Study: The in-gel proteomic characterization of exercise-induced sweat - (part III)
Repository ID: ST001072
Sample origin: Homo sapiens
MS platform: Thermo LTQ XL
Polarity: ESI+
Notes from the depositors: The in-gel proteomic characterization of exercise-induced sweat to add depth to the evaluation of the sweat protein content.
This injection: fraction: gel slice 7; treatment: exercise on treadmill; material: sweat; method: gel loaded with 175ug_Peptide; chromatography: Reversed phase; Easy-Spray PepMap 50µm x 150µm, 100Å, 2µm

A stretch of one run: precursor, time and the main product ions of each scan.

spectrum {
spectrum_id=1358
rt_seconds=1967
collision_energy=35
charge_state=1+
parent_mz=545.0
356.0,1000
526.9,750
384.0,328
525.9,261
509.0,161
508.1,118
507.2,115
450.9,97
501.1,91
524.9,90
544.8,89
500.2,87
431.1,65
386.1,61
506.2,55
528.0,52
499.0,50
516.9,46
487.2,46
430.2,44
524.1,43
482.0,33
510.0,33
514.1,33
408.2,32
409.2,31
458.9,31
464.9,30
}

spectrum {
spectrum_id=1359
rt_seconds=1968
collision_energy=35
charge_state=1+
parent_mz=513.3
495.1,1000
496.3,260
477.0,251
493.5,136
419.0,115
399.0,108
453.2,99
467.3,94
469.0,92
492.8,83
311.2,80
494.4,77
504.6,73
175.2,61
485.0,56
419.9,54
512.9,51
478.2,48
470.1,47
439.0,42
267.9,39
425.1,39
339.3,39
454.1,39
475.0,37
468.3,37
340.4,34
455.0,34
}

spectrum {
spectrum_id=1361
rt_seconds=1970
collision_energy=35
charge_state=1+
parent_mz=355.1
267.0,1000
337.1,690
336.4,285
285.0,130
311.0,85
354.9,70
327.1,63
339.1,46
335.1,46
338.1,43
319.1,39
260.8,39
326.1,38
314.0,35
297.0,34
325.3,30
323.0,27
309.1,25
310.0,24
313.1,24
312.0,23
293.0,23
316.9,22
255.0,21
}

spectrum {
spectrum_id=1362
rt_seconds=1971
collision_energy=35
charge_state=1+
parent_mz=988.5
802.4,1000
969.7,640
970.7,439
656.3,391
874.1,330
838.6,282
389.2,167
743.3,144
952.0,139
856.6,130
973.0,128
971.8,119
928.3,115
953.0,115
925.9,110
961.5,104
941.4,104
967.1,101
968.0,97
933.5,91
965.1,88
674.6,87
964.0,85
930.1,80
851.9,75
839.4,69
838.0,65
709.6,64
}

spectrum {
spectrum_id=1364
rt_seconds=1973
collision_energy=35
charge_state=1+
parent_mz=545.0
356.0,1000
527.0,839
384.1,372
526.0,274
509.0,199
507.2,133
450.9,112
431.1,102
508.2,95
501.0,92
525.0,89
386.1,78
184.1,66
499.0,62
499.9,62
409.0,59
486.0,55
485.0,49
528.0,49
524.1,49
544.7,47
503.3,46
383.4,44
430.4,39
450.0,36
473.2,36
461.2,36
498.3,32
}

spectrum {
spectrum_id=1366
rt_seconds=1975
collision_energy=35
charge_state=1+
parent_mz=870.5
852.6,1000
851.7,600
826.5,467
755.8,426
834.1,271
468.4,204
850.0,192
450.3,156
733.9,135
833.3,134
823.7,129
839.9,119
467.7,116
834.8,112
747.8,97
282.0,94
381.2,93
853.5,90
861.1,87
839.0,82
271.9,81
824.6,78
840.7,75
255.2,63
855.5,63
842.6,63
812.1,62
732.2,62
}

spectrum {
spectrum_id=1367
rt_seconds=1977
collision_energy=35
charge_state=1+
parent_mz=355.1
267.0,1000
337.1,706
336.3,262
285.1,98
311.0,84
338.1,65
354.9,50
314.0,48
319.0,47
327.3,45
334.9,42
308.1,38
326.5,38
309.1,35
310.0,33
339.1,33
268.9,30
313.0,30
295.2,29
297.1,23
261.0,23
281.1,22
299.0,22
284.2,20
}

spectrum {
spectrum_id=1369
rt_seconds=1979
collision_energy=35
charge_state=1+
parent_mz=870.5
851.9,1000
852.8,886
755.8,441
826.8,423
450.2,399
823.8,302
833.8,268
826.1,215
756.9,198
733.8,161
834.7,143
841.5,139
774.4,139
849.9,135
468.3,130
840.5,115
850.9,112
381.3,109
810.6,108
828.9,104
808.6,101
860.4,100
798.3,95
825.0,94
793.8,93
467.7,91
491.5,91
839.0,90
}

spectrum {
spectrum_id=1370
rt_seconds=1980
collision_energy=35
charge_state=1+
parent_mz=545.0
356.1,1000
527.0,764
384.0,337
526.1,314
509.1,159
501.0,152
431.0,128
525.0,102
527.9,102
508.3,100
507.2,99
451.0,96
544.8,91
516.9,83
386.1,72
536.4,59
500.1,58
484.5,53
481.3,52
499.2,49
516.1,48
430.0,47
450.2,44
385.5,42
535.3,39
504.1,38
429.1,35
184.0,34
}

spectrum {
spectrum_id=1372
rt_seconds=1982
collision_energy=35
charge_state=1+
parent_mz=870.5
852.5,1000
851.6,844
756.0,493
826.5,450
850.1,386
834.1,330
450.2,236
468.1,230
860.8,213
776.3,211
823.6,208
815.4,158
853.4,147
840.7,140
806.2,140
281.9,121
808.0,120
571.5,116
777.0,112
824.7,111
381.2,109
756.8,108
834.8,101
847.7,96
486.1,95
734.1,94
741.5,93
832.1,92
}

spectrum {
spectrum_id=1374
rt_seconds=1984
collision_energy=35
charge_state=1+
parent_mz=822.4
804.2,1000
785.9,154
707.9,146
775.9,125
803.2,118
805.0,116
778.0,87
801.9,78
579.3,69
762.8,61
783.6,56
733.9,49
786.9,47
760.4,47
577.3,44
761.8,42
686.3,42
689.8,40
741.9,38
706.7,37
727.8,36
700.0,35
756.7,34
791.7,32
709.0,31
779.2,31
728.6,31
759.6,30
}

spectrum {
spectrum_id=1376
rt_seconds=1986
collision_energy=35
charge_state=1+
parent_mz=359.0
341.0,1000
340.4,334
315.1,111
358.9,108
339.1,86
342.1,85
313.2,69
318.0,59
323.2,53
331.1,52
314.2,46
245.1,44
326.9,41
270.0,37
271.1,37
329.2,34
330.0,32
297.1,31
265.0,31
324.3,30
244.2,27
316.1,26
247.2,23
269.1,23
316.9,21
322.5,21
273.0,20
}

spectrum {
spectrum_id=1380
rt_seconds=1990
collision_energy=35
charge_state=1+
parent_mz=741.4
724.5,1000
722.9,770
723.7,538
626.8,318
705.0,275
707.5,221
681.5,214
720.6,147
664.4,131
605.1,131
695.0,124
706.3,119
697.1,116
646.8,112
339.3,77
567.2,76
722.1,76
453.4,75
550.5,74
703.0,72
385.9,72
647.8,70
514.3,70
654.5,67
732.1,64
618.8,62
585.3,60
471.3,55
}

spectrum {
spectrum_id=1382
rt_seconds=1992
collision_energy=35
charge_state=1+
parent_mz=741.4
724.4,1000
723.2,795
705.1,205
681.5,194
707.5,177
627.1,174
706.4,142
694.9,124
567.3,114
722.3,90
703.0,84
664.4,78
646.8,70
721.3,70
644.7,66
605.0,65
696.8,60
647.9,59
720.5,56
679.3,54
673.3,50
514.4,50
531.4,49
471.4,46
690.4,46
497.3,42
453.5,42
585.4,42
}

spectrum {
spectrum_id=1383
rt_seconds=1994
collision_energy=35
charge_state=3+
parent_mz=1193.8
1533.9,1000
1049.6,527
1310.9,443
513.4,338
1317.8,308
1309.3,234
1389.8,226
1175.6,215
1534.7,137
730.2,127
1244.0,123
1346.7,94
1170.4,87
1318.5,86
1316.8,78
1173.8,76
1490.7,65
1129.4,64
1158.0,63
800.8,61
1133.0,61
659.2,59
1302.6,57
1079.6,56
1461.0,55
731.2,55
1696.9,54
1140.7,53
}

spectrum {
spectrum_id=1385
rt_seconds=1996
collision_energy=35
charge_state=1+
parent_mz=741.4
723.1,1000
724.5,811
627.0,234
707.6,198
704.8,186
695.0,167
681.6,166
721.0,140
697.0,137
706.6,113
646.6,103
722.0,96
604.9,92
664.3,84
567.4,80
702.9,80
453.4,75
626.4,72
628.0,68
647.4,68
550.5,66
696.2,64
514.5,62
471.1,61
705.7,59
585.3,51
679.0,50
339.1,49
}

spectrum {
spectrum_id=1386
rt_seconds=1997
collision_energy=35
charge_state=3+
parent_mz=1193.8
1049.8,1000
1310.8,884
1534.0,579
513.4,348
1390.3,290
1311.8,222
1318.0,210
1152.9,194
1534.8,179
1175.7,167
730.0,149
1043.9,124
1104.8,103
1346.8,89
1665.0,87
1057.3,84
1256.7,80
801.3,79
1533.0,74
659.1,71
965.0,70
1157.7,68
1149.6,65
1235.6,64
1317.1,64
1525.8,62
1095.6,60
1180.6,59
}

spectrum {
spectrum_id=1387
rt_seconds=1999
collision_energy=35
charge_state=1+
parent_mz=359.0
341.0,1000
340.2,212
359.0,81
331.0,80
318.1,72
315.1,72
339.2,68
265.1,55
342.0,55
323.2,46
314.4,40
175.0,32
270.1,31
324.2,31
326.8,31
245.2,28
317.3,28
313.3,25
268.1,24
273.1,23
228.7,22
330.0,22
269.0,20
}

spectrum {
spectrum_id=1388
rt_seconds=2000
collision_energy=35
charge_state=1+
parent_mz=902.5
883.7,1000
884.4,882
865.9,654
885.2,544
753.3,393
867.3,368
736.2,359
754.4,347
788.4,330
838.9,298
890.3,293
510.4,281
787.5,273
771.0,249
766.0,248
623.4,247
883.0,227
885.9,221
820.4,219
660.2,210
887.0,207
766.9,198
822.4,188
871.5,186
814.0,185
807.8,184
842.8,180
843.9,178
}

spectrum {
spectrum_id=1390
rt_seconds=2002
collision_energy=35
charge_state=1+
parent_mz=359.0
341.1,1000
340.4,396
358.9,109
315.0,98
339.0,94
323.1,78
331.1,59
314.4,57
326.9,55
265.0,55
270.0,53
330.3,51
342.0,50
245.3,34
313.1,31
244.2,31
297.1,27
251.1,26
318.0,26
336.1,24
268.3,24
332.1,24
285.0,23
301.0,22
317.0,21
303.1,20
}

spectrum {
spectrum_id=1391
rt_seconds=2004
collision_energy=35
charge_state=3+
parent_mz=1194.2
1050.1,1000
1310.9,839
1175.6,524
1533.6,470
1534.4,418
1311.7,361
513.1,316
1346.9,214
730.1,210
1176.5,208
1535.1,198
1174.9,178
1317.7,174
1608.3,171
514.0,162
1104.5,158
1178.0,147
1158.4,138
1179.2,135
999.1,127
1136.2,123
1426.1,115
1150.5,113
1301.9,109
1453.8,109
1056.5,105
1346.1,104
1234.4,102
}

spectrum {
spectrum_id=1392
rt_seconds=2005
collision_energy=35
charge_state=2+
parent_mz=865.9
847.8,1000
847.1,683
848.5,441
846.1,403
752.0,333
828.9,318
830.0,293
751.1,293
845.2,251
821.9,197
835.4,192
827.2,182
729.1,169
765.7,148
771.2,144
849.7,139
804.4,138
730.1,135
803.0,129
736.4,126
820.7,125
1415.6,117
818.9,117
801.0,106
810.9,106
795.9,103
763.9,101
692.8,95
}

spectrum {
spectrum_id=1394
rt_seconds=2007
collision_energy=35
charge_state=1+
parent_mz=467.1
447.1,1000
449.1,866
379.0,443
448.3,333
423.1,154
335.1,147
373.0,119
431.3,110
466.7,97
439.1,76
422.4,68
405.2,65
403.0,64
421.1,59
392.9,58
449.9,50
353.0,48
425.9,45
438.2,33
437.3,33
424.0,32
406.6,31
316.6,31
396.5,28
420.2,26
367.0,25
465.1,24
379.9,24
}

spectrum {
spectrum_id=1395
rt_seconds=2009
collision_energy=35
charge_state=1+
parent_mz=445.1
339.0,1000
427.0,401
383.1,164
401.0,128
426.3,95
350.9,70
409.1,53
444.8,42
399.2,36
425.0,35
428.1,34
295.3,33
407.0,32
416.5,30
402.0,29
357.0,28
410.1,22
408.4,21
370.7,21
}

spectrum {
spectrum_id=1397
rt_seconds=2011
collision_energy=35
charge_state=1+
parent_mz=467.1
447.1,1000
379.1,557
449.1,525
448.3,188
423.0,166
335.1,125
403.0,96
373.1,90
431.0,90
405.1,63
420.9,62
397.0,55
439.2,54
353.2,47
438.3,44
450.1,42
422.2,40
372.5,40
409.1,38
380.2,30
359.0,28
424.0,27
369.2,27
331.1,25
410.0,24
437.0,23
425.9,23
464.3,22
}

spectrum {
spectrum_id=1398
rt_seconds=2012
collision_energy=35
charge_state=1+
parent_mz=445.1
339.0,1000
427.0,297
383.0,141
401.2,102
426.3,72
295.1,58
428.1,50
357.1,49
424.8,39
351.1,31
250.9,28
409.3,23
340.8,21
417.1,20
}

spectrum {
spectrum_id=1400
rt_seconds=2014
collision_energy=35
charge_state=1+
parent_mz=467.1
447.0,1000
379.0,449
449.1,296
335.0,159
448.2,142
403.0,93
423.2,86
404.9,68
422.5,49
373.0,49
352.6,42
380.1,33
291.0,31
438.1,30
431.2,26
396.5,26
439.1,22
421.1,21
466.8,20
}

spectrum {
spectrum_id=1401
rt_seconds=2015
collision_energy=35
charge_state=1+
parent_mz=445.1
339.0,1000
427.1,190
383.1,130
401.0,87
426.3,59
295.1,51
409.0,31
428.2,26
357.1,26
351.0,25
425.0,23
}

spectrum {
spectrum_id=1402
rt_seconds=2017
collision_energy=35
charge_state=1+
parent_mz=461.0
417.0,1000
357.1,533
355.0,504
443.0,325
372.9,201
416.4,139
442.3,125
461.0,79
433.1,69
311.1,65
441.1,45
444.0,41
389.0,38
434.7,37
425.2,35
374.6,33
424.5,32
367.1,30
328.9,29
433.9,28
415.0,28
313.1,28
418.1,26
391.0,26
440.3,25
269.1,22
310.5,22
284.9,21
}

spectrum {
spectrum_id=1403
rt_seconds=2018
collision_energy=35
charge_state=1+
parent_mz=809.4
790.9,1000
695.0,343
791.8,265
773.0,246
788.9,183
764.9,148
790.3,141
673.0,129
762.9,127
792.6,102
686.8,98
715.0,97
765.8,96
770.9,90
784.1,82
747.1,78
720.6,69
809.6,64
748.4,59
658.9,57
781.9,57
648.5,57
651.2,52
684.0,49
779.1,48
723.0,47
716.2,46
661.0,45
}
